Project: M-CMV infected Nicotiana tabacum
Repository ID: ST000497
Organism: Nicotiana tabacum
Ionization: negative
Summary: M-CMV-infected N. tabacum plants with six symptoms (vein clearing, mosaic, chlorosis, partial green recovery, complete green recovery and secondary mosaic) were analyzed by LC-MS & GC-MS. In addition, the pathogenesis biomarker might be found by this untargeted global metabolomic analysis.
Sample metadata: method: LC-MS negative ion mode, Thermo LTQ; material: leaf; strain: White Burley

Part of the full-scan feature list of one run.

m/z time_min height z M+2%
385.3 5.65 3.3e3 - -
943.2 5.65 2.5e3 - -
427.4 5.65 2.5e3 - -
893.9 5.65 2.4e3 - -
689.9 5.65 2.2e3 - -
688.3 5.65 2.0e3 - -
519.6 5.66 6.7e3 - -
633.8 5.66 4.4e3 - -
554.5 5.66 3.5e3 - -
880.7 5.66 2.5e3 - -
421.5 5.66 2.4e3 - -
944.6 5.66 2.3e3 - -
170.3 5.66 1.9e3 - -
829.5 5.67 7.2e3 - -
363.4 5.67 6.6e3 - -
846.8 5.67 5.2e3 - -
803.8 5.67 4.0e3 - -
177.1 5.67 3.8e3 - -
366.8 5.67 3.6e3 - -
777.7 5.67 3.6e3 - -
903.5 5.67 3.2e3 - -
498.6 5.67 2.5e3 - -
985.7 5.67 1.7e3 - -
132.0 5.67 1.6e3 - -
193.2 5.67 1.4e3 - -
936.9 5.67 9.6e3 - -
861.6 5.67 9.5e3 - -
339.5 5.67 8.7e3 - -
817.5 5.67 4.8e3 - -
397.0 5.67 4.3e3 - -
651.7 5.67 4.1e3 - -
956.6 5.67 4.1e3 - -
745.0 5.67 3.1e3 - -
729.8 5.67 3.0e3 - -
850.0 5.67 3.0e3 - -
780.6 5.67 2.6e3 - -
655.8 5.67 2.2e3 - -
228.3 5.67 1.7e3 - -
463.6 5.68 5.9e3 - -
687.8 5.68 3.0e3 - -
867.6 5.68 2.3e3 - -
892.8 5.68 1.7e3 - -
225.2 5.68 1.5e3 - -
529.5 5.69 5.9e3 - -
407.7 5.69 4.9e3 - -
372.7 5.69 4.0e3 - -
465.5 5.69 3.3e3 - -
657.5 5.69 3.2e3 - -
547.6 5.69 2.6e3 - -
136.1 5.69 2.5e3 - -
467.6 5.69 2.3e3 - -
400.2 5.69 8.5e3 - -
555.6 5.69 4.3e3 - -
689.4 5.69 3.6e3 - -
111.0 5.69 2.5e3 - -
541.5 5.69 2.4e3 - -
94.0 5.69 1.8e3 - -
553.5 5.70 6.3e3 - -
921.4 5.70 6.1e3 1 -
862.5 5.70 5.7e3 - -
368.5 5.70 5.0e3 - -
358.2 5.70 5.0e3 - -
923.5 5.70 4.9e3 1 -
640.0 5.70 4.2e3 - -
666.1 5.70 4.0e3 - -
816.7 5.70 3.5e3 - -
824.8 5.70 3.1e3 - -
130.1 5.70 3.0e3 - -
100.1 5.70 2.9e3 - -
356.5 5.71 6.9e3 - -
821.5 5.71 6.1e3 - -
724.6 5.71 2.9e3 - -
782.6 5.71 2.7e3 - -
90.0 5.71 2.4e3 - -
721.0 5.72 9.0e3 - -
506.8 5.72 5.1e3 - -
847.2 5.72 5.0e3 - -
535.2 5.72 3.7e3 - -
856.6 5.72 3.6e3 - -
521.5 5.72 2.8e3 - -
543.6 5.72 2.8e3 - -
387.2 5.72 2.4e3 - -
191.1 5.72 2.4e3 - -
755.7 5.72 2.0e3 - -
829.9 5.72 1.8e3 - -
490.5 5.72 1.5e3 - -
656.5 5.72 3.9e3 - -
264.4 5.72 3.5e3 - -
854.4 5.72 2.7e3 - -
538.5 5.72 2.3e3 - -
201.2 5.72 2.0e3 - -
826.9 5.72 1.9e3 - -
557.5 5.72 1.6e3 - -
524.5 5.73 8.9e3 - -
749.6 5.73 5.8e3 - -
940.5 5.73 4.3e3 - -
982.8 5.73 3.7e3 - -
396.6 5.73 3.5e3 - -
702.8 5.73 3.1e3 - -
795.6 5.73 2.9e3 - -
849.5 5.73 2.8e3 - -
783.7 5.73 1.8e3 - -
813.3 5.73 1.7e3 - -
350.5 5.74 6.7e3 - -
859.8 5.74 6.5e3 - -
598.8 5.74 4.7e3 - -
855.5 5.74 4.3e3 - -
675.6 5.74 3.7e3 - -
85.0 5.74 2.3e3 - -
984.8 5.74 2.3e3 - -
539.6 5.74 2.3e3 - -
200.2 5.74 1.7e3 - -
945.0 5.74 1.7e3 - -
884.6 5.74 1.6e3 - -
415.4 5.75 7.3e3 - -
464.8 5.75 4.7e3 - -
862.7 5.75 3.4e3 - -
228.8 5.75 3.3e3 - -
696.3 5.75 3.3e3 - -
399.0 5.75 2.9e3 - -
771.8 5.75 2.5e3 - -
658.6 5.75 2.5e3 - -
533.5 5.75 2.0e3 - -
710.5 5.75 7.1e3 - -
420.6 5.75 4.6e3 - -
233.3 5.75 4.3e3 - -
606.9 5.75 3.8e3 - -
239.2 5.75 2.9e3 - -
458.8 5.75 2.2e3 - -
971.3 5.75 1.6e3 - -
649.8 5.76 8.8e3 - -
581.3 5.76 8.6e3 - -
663.7 5.76 8.4e3 - -
383.5 5.76 5.3e3 - -
676.6 5.76 5.2e3 - -
837.5 5.76 4.8e3 - -
479.5 5.76 4.7e3 - -
779.8 5.76 4.5e3 1 -
943.6 5.76 3.2e3 - -
671.4 5.76 3.0e3 - -
597.5 5.76 2.9e3 - -
768.6 5.76 2.6e3 - -
826.5 5.76 2.6e3 - -
591.6 5.76 2.5e3 - -
504.6 5.76 2.5e3 - -
735.7 5.76 2.3e3 - -
691.6 5.76 2.2e3 - -
883.5 5.76 2.1e3 - -
440.7 5.76 2.1e3 - -
614.7 5.76 2.0e3 - -
898.3 5.76 2.0e3 - -
624.5 5.76 1.7e3 - -
402.4 5.77 9.1e3 - -
879.7 5.77 7.8e3 - -
601.6 5.77 7.0e3 - -
965.8 5.77 6.7e3 1 -
668.6 5.77 6.5e3 - -
878.8 5.77 6.3e3 - -
839.1 5.77 6.2e3 - -
669.5 5.77 6.0e3 1 -
505.8 5.77 5.8e3 - -
593.5 5.77 5.8e3 - -
627.4 5.77 5.7e3 - -
443.5 5.77 5.6e3 - -
999.0 5.77 4.9e3 - -
822.5 5.77 3.8e3 - -
442.5 5.77 3.0e3 - -
480.5 5.77 2.6e3 - -
352.3 5.78 8.2e3 - -
387.5 5.78 7.7e3 - -
877.9 5.78 5.5e3 - -
507.7 5.78 4.8e3 - -
881.5 5.78 4.8e3 - -
505.4 5.78 4.7e3 - -
741.5 5.78 4.3e3 - -
574.3 5.78 3.5e3 - -
705.7 5.78 3.4e3 - -
913.1 5.78 3.1e3 - -
889.8 5.78 2.7e3 - -
955.1 5.78 2.6e3 - -
314.3 5.78 9.7e3 - -
373.0 5.78 7.0e3 - -
854.7 5.78 5.7e3 - -
704.7 5.78 4.6e3 - -
869.5 5.78 4.0e3 - -
545.6 5.78 3.0e3 - -
464.4 5.78 2.9e3 - -
326.4 5.78 1.7e3 - -
412.0 5.79 5.8e3 - -
852.8 5.79 5.2e3 - -
144.2 5.79 4.8e3 - -
675.2 5.79 4.6e3 - -
803.4 5.79 3.9e3 - -
228.4 5.79 3.7e3 - -
181.1 5.79 3.2e3 - -
823.6 5.79 3.0e3 - -
737.7 5.79 3.0e3 - -
693.6 5.79 2.9e3 - -
846.5 5.79 2.3e3 - -
700.6 5.79 2.2e3 - -
